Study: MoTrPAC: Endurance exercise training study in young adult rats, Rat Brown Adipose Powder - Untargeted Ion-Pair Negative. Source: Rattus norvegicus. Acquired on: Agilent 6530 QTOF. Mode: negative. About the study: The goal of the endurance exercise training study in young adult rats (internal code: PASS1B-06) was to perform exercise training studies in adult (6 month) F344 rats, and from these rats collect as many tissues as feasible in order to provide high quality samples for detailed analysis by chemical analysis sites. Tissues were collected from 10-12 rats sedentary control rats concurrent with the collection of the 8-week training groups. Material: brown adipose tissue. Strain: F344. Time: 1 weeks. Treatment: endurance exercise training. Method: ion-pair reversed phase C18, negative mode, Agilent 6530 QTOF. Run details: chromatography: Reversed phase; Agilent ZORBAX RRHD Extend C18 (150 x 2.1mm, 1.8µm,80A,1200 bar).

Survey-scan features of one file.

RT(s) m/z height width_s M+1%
513 715.100 9.6e4 9 27
513 409.050 5.8e4 8 16
513 218.103 5.3e4 6 9
513 1084.145 2.5e4 9 43
513 708.137 2.4e4 6 -
513 587.148 1.7e4 6 25
513 303.081 1.6e4 6 14
514 445.981 7.4e4 8 27
514 437.214 3.1e4 5 21
514 281.099 2.9e4 8 14
514 318.028 2.1e4 7 24
514 1078.132 1.3e4 8 44
515 800.078 1.4e4 12 26
520 309.113 7.7e4 6 13
521 146.966 1.7e4 25 -
543 633.127 1.4e5 10 26
543 958.207 1.7e4 10 45
543 649.094 1.4e4 11 -
544 611.145 2.5e6 8 26
547 655.108 1.9e4 11 -
548 554.123 7.5e4 7 25
551 257.028 1.5e4 5 -
553 822.181 1.9e4 7 31
554 304.061 1.5e4 6 15
555 632.101 7.4e4 5 -
555 421.065 7.2e4 5 13
555 843.137 5.0e4 5 -
555 865.119 3.3e4 5 22
555 78.960 3.0e4 7 -
555 210.029 2.9e4 7 6
555 654.083 2.8e4 6 19
555 1054.173 2.5e4 4 -
555 1076.154 2.2e4 5 35
555 443.047 1.8e4 7 16
555 289.995 1.5e4 5 -
556 399.047 1.8e4 5 11
560 613.141 2.3e5 6 25
560 698.117 1.9e4 5 28
561 604.070 6.8e4 6 22
563 565.048 4.0e5 7 16
563 587.029 3.5e4 7 18
563 1131.102 1.5e4 5 34
564 1172.129 6.7e4 5 40
565 606.075 1.7e6 7 20
565 1194.111 3.2e4 6 43
566 628.056 1.2e5 7 21
566 691.051 1.3e4 8 25
567 713.034 2.0e4 8 25
568 535.036 3.1e4 6 14
569 386.033 5.6e4 6 18
573 588.075 7.2e4 6 20
576 618.085 3.9e4 6 19
576 146.966 1.6e4 22 -
580 558.065 7.5e5 7 19
580 1117.136 7.1e4 5 41
580 643.042 5.4e4 7 19
580 1139.118 4.9e4 5 42
580 580.046 3.9e4 7 17
580 1161.099 2.2e4 5 39
580 665.065 2.1e4 6 24
580 665.024 1.8e4 7 20
582 590.091 1.6e4 9 20
583 442.018 1.9e4 7 15
585 402.996 2.1e4 6 13
587 827.046 1.4e4 5 31
588 742.069 1.6e5 6 25
588 357.090 5.0e4 6 14
588 620.021 1.6e4 6 22
589 840.036 5.6e4 5 29
589 455.057 1.5e4 5 16
589 959.985 1.4e4 4 -
589 862.019 1.3e4 5 25
590 96.961 1.7e4 7 -
591 882.034 2.0e4 4 28
592 762.085 8.6e4 5 26
592 784.067 4.9e4 5 27
593 664.118 1.6e6 6 26
594 686.099 8.1e4 6 27
595 982.991 3.4e5 5 21
595 980.016 1.7e5 5 22
595 1091.146 1.0e5 5 37
595 1113.128 3.8e4 5 37
596 572.080 2.0e5 5 20
596 542.069 1.7e4 6 20
597 426.022 3.9e5 6 13
597 853.052 8.7e4 6 26
597 511.000 4.1e4 7 14
597 875.034 3.1e4 5 31
597 448.004 2.1e4 6 16
597 999.109 2.1e4 6 40
605 662.158 1.2e5 6 26
605 684.139 1.9e4 6 25
607 916.213 3.5e4 6 44
612 942.246 1.4e4 5 45
632 146.966 2.3e4 37 -
634 408.130 2.3e5 6 21
634 345.134 9.4e4 6 23
634 691.275 7.7e4 4 45
634 61.989 3.9e4 7 -
634 445.059 3.7e4 6 32
634 430.112 3.0e4 6 21
634 515.089 1.4e4 6 19
634 427.137 1.4e4 6 31
639 601.009 9.1e4 5 19
639 622.991 3.1e4 6 19
639 1181.043 2.4e4 5 50
639 685.986 2.1e4 6 21
639 707.969 2.1e4 6 18
639 1159.061 1.7e4 5 38
640 579.028 4.4e5 6 18
641 686.142 1.2e5 7 27
641 708.124 1.6e4 6 26
644 495.103 1.5e4 7 35
645 784.152 5.7e5 6 33
645 991.211 1.3e5 6 42
645 806.132 6.3e4 7 34
645 1013.192 3.2e4 7 43
645 869.128 2.4e4 7 33
645 891.110 2.0e4 9 37
654 744.084 2.9e4 6 27
654 728.152 2.5e4 6 33
656 505.988 1.8e5 8 13
656 527.970 3.9e4 9 15
656 1012.983 1.9e4 6 29
656 1034.965 1.6e4 6 26
656 612.948 1.4e4 12 14
658 497.076 1.9e4 6 28
658 885.111 1.8e4 7 39
659 652.046 1.5e4 5 19
666 146.966 1.4e4 19 -
673 130.944 3.4e4 11 13
674 326.193 3.2e5 10 14
675 61.989 6.4e5 11 -
676 124.984 2.2e5 10 -
677 1124.086 1.9e4 9 49
679 1071.175 4.9e5 6 39
679 535.084 8.6e4 6 41
679 1082.166 2.4e4 5 86
680 1093.155 1.3e5 7 40
680 1115.137 4.4e4 7 43
680 1137.119 1.7e4 8 42
683 766.105 1.0e6 6 28
684 788.085 1.7e5 6 26
684 873.061 2.8e4 7 28
684 810.066 2.4e4 6 29
684 852.139 1.3e4 7 33
685 895.043 2.0e4 7 30
686 980.016 1.7e4 10 32
690 808.116 2.3e5 6 29
691 830.098 5.2e4 6 32
694 372.214 1.4e4 6 23
701 212.979 1.4e4 5 -
707 402.297 2.7e4 8 24
707 399.322 1.8e4 8 32
722 217.003 1.9e4 8 5
723 225.927 2.2e4 21 -
731 836.149 3.1e4 6 30
740 982.991 2.4e5 4 21
740 980.016 1.1e5 4 20
745 514.285 2.5e4 6 37
759 510.253 9.3e4 5 30
759 597.247 4.1e4 9 32
759 1025.544 1.8e4 5 60
759 758.463 1.6e4 5 41
759 776.474 1.4e4 7 53
760 514.285 5.3e5 6 29
760 512.269 3.5e5 7 27
760 599.262 5.8e4 8 32
760 760.479 4.8e4 6 41
760 1029.574 4.1e4 5 53
760 1027.560 3.7e4 5 53
760 1049.541 2.2e4 6 64
760 1051.555 1.8e4 6 56
760 704.416 1.8e4 6 41
760 684.239 1.7e4 11 31
764 527.297 2.5e4 6 29
764 525.281 2.5e4 7 36
788 496.273 2.0e4 10 31
790 498.289 5.9e4 11 29
791 356.171 2.9e4 5 19
791 293.175 2.1e4 5 17
799 498.289 2.4e4 6 32
802 146.966 1.9e4 47 -
806 684.238 4.0e4 9 -
807 514.284 2.8e6 5 27
807 1029.575 6.6e5 5 65
807 599.261 1.9e5 7 33
807 1051.555 1.3e5 5 59
807 596.286 5.0e4 5 35
807 1136.532 2.9e4 7 62
808 473.217 3.7e4 5 31
810 769.215 2.2e4 8 27
811 1001.574 1.3e4 4 53
813 464.301 2.4e5 6 27
813 527.297 2.3e5 6 29
813 549.279 4.3e4 6 30
813 929.609 3.1e4 4 50
813 634.256 3.0e4 5 29
813 719.233 1.8e4 6 35
813 951.591 1.7e4 4 61
818 448.173 1.6e4 5 -
819 542.333 5.6e4 6 31
819 539.359 3.4e4 5 -
821 277.181 5.5e4 4 17
827 542.333 9.0e5 5 32
827 539.358 4.9e5 5 35
827 1019.700 1.4e4 4 50
828 146.966 2.4e4 30 -
834 59.014 1.9e4 10 -
834 367.211 1.9e4 5 20
837 498.288 5.0e5 6 31
837 583.264 8.4e4 6 33
837 668.241 3.2e4 6 38
837 753.219 2.3e4 6 32
837 1019.564 2.0e4 8 -
837 838.195 1.7e4 6 37
838 997.582 2.4e4 5 -
844 470.239 1.7e4 23 -
845 571.828 1.3e4 10 -
850 571.828 1.4e4 32 -
853 501.275 1.4e4 5 -
860 146.960 2.4e4 47 -
863 265.137 7.0e4 5 16
867 982.960 5.1e5 4 21
867 979.985 2.0e5 4 22
867 552.065 2.0e4 9 23
868 297.142 3.3e5 9 19
868 561.337 4.2e4 9 33
868 382.116 3.3e4 9 22
868 467.090 2.1e4 10 19
868 637.038 1.9e4 10 21
868 722.014 1.5e4 10 21
871 205.152 1.9e4 5 15
873 564.294 1.6e4 5 25
875 683.236 1.4e4 5 36
876 661.255 5.8e4 5 34
877 279.155 1.7e4 4 -
878 651.062 1.8e4 12 24
878 730.286 1.3e4 8 -
879 301.156 4.8e4 7 25
879 313.159 4.1e4 8 -
879 566.083 2.3e4 9 23
880 396.139 6.7e4 7 20
880 361.180 4.0e4 5 32
881 421.218 9.7e4 6 22
882 311.159 7.8e5 8 19
882 575.355 9.7e4 8 34
882 396.134 7.2e4 8 18
882 481.109 3.2e4 8 -
882 645.306 2.2e4 10 37
882 623.325 2.0e4 7 45
885 540.303 1.5e4 4 -
888 297.153 1.8e4 163 -
892 325.185 5.7e5 11 -
892 326.193 2.1e5 163 -
892 500.278 1.4e5 5 29
892 605.321 8.9e4 5 33
892 589.389 6.0e4 11 36
892 602.346 4.5e4 5 33
892 327.191 4.2e4 16 -
892 293.179 3.6e4 6 15
892 585.256 2.6e4 5 31
892 386.236 1.6e4 5 -
893 476.278 6.4e4 5 22
893 507.272 4.0e4 6 26
894 581.321 1.6e5 5 29
894 578.346 8.4e4 5 33
894 666.298 2.2e4 6 35
894 844.516 2.0e4 6 53
894 751.276 1.4e4 6 35
895 495.140 1.9e4 12 22
895 580.117 1.4e4 12 28
896 524.278 4.6e4 5 29
896 410.162 4.1e4 11 -
896 572.317 2.3e4 5 35
897 629.321 3.2e4 6 34
897 626.347 1.8e4 6 34
897 972.372 1.6e4 5 44
897 570.300 1.4e4 6 -
898 548.319 3.7e4 6 29
898 597.305 1.8e4 5 34
898 279.233 1.7e4 6 25
898 868.517 1.3e4 4 47
899 605.321 2.0e5 5 31
899 500.279 1.2e5 5 27
899 602.347 1.1e5 5 33
899 690.299 2.4e4 5 35
899 585.256 2.0e4 5 -
899 526.293 1.4e4 6 31
900 571.290 9.7e4 5 29
900 718.417 3.6e4 5 39
901 948.371 2.6e4 5 47
901 1052.337 1.4e4 9 53
902 581.322 3.5e5 5 28
902 578.347 2.0e5 5 30
902 476.279 8.5e4 6 28
902 1100.654 2.3e4 5 65
902 751.276 1.7e4 6 34
902 561.256 1.5e4 6 24
903 666.299 4.0e4 6 31
903 836.255 1.9e4 7 35
904 509.289 2.7e4 4 29
904 362.237 2.2e4 5 30
904 603.405 1.3e4 12 41
905 698.288 1.9e5 5 37
905 695.313 1.5e5 5 37
905 339.200 1.2e5 12 25
905 1028.338 3.4e4 8 50
905 337.205 1.4e4 5 13
906 597.305 5.8e4 5 28
906 483.274 2.3e4 5 32
907 526.294 1.9e4 5 31
908 554.347 6.2e4 5 30
908 595.386 2.5e4 6 41
909 557.322 1.4e5 6 27
909 642.299 2.0e4 6 35
909 727.276 1.5e4 6 27
909 812.255 1.5e4 6 29
910 388.253 2.3e4 5 27
911 509.289 2.5e4 5 27
913 980.016 1.7e4 8 17
914 524.319 5.4e4 6 25
914 255.233 2.3e4 6 17
914 546.302 2.2e4 5 26
914 301.217 1.7e4 4 22
914 527.337 1.5e4 6 -
915 583.337 9.3e4 5 28
915 478.294 5.0e4 5 25
915 580.362 4.5e4 5 32
915 544.328 2.9e4 5 35
915 668.314 1.6e4 4 28
917 452.279 1.2e5 5 23
917 537.256 1.3e4 5 32
918 277.217 4.9e4 5 24
918 947.611 3.1e4 5 47
918 772.550 1.5e4 4 45
919 557.322 8.3e5 7 29
919 554.347 7.1e5 6 31
919 1052.654 1.6e5 6 55
919 227.202 9.6e4 5 17
919 1137.631 3.9e4 6 57
919 1049.679 3.7e4 4 59
919 639.324 3.0e4 7 30
919 636.350 2.7e4 6 33
919 722.533 2.4e4 5 44
919 480.309 1.5e4 6 -
920 642.299 6.1e4 8 31
920 146.966 4.9e4 35 -
921 812.254 2.4e4 10 32
921 727.276 2.3e4 9 30
921 897.231 1.4e4 10 35
922 413.291 3.2e4 5 28
922 550.334 1.9e4 6 32
922 619.319 1.8e4 6 47
923 599.320 2.6e4 6 -
923 973.625 2.2e4 5 53
924 478.294 3.1e5 5 25
924 563.271 4.4e4 6 26
924 648.249 1.9e4 6 31
924 560.299 1.4e4 4 27
925 580.362 9.3e4 6 32
925 528.310 1.8e4 5 33
925 999.641 1.5e4 5 58
925 733.226 1.5e4 7 24
926 583.337 1.7e5 6 29
926 668.314 2.3e4 7 31
927 838.269 1.5e4 6 32
928 253.217 8.2e4 6 16
929 327.233 1.9e5 5 23
929 412.211 1.3e4 6 28
932 599.321 1.2e6 6 31
932 684.298 1.4e5 6 32
932 769.276 5.3e4 6 32
932 854.253 3.1e4 7 30
932 681.324 3.0e4 6 31
932 939.231 1.9e4 7 41
933 436.284 7.7e4 5 22
935 303.234 7.7e5 5 24
935 388.211 7.0e4 5 22
935 385.236 4.0e4 5 23
935 541.326 2.7e4 5 30
935 607.473 2.6e4 4 39
935 629.456 2.6e4 4 46
936 473.283 5.8e4 5 30
937 524.300 9.4e4 5 27
937 609.277 2.3e4 5 28
938 390.269 2.7e4 4 30
939 571.337 4.0e4 6 30
939 462.299 2.5e4 6 30
939 568.362 1.8e4 7 30
940 559.473 8.6e4 5 38
940 364.211 8.3e4 5 21
941 279.233 1.6e6 5 19
941 361.236 6.7e4 6 24
941 581.455 5.6e4 5 41
941 595.319 2.3e4 5 31
945 329.249 1.4e5 5 26
946 480.310 2.1e4 6 30
946 621.335 1.3e4 5 29
947 585.353 1.9e5 6 29
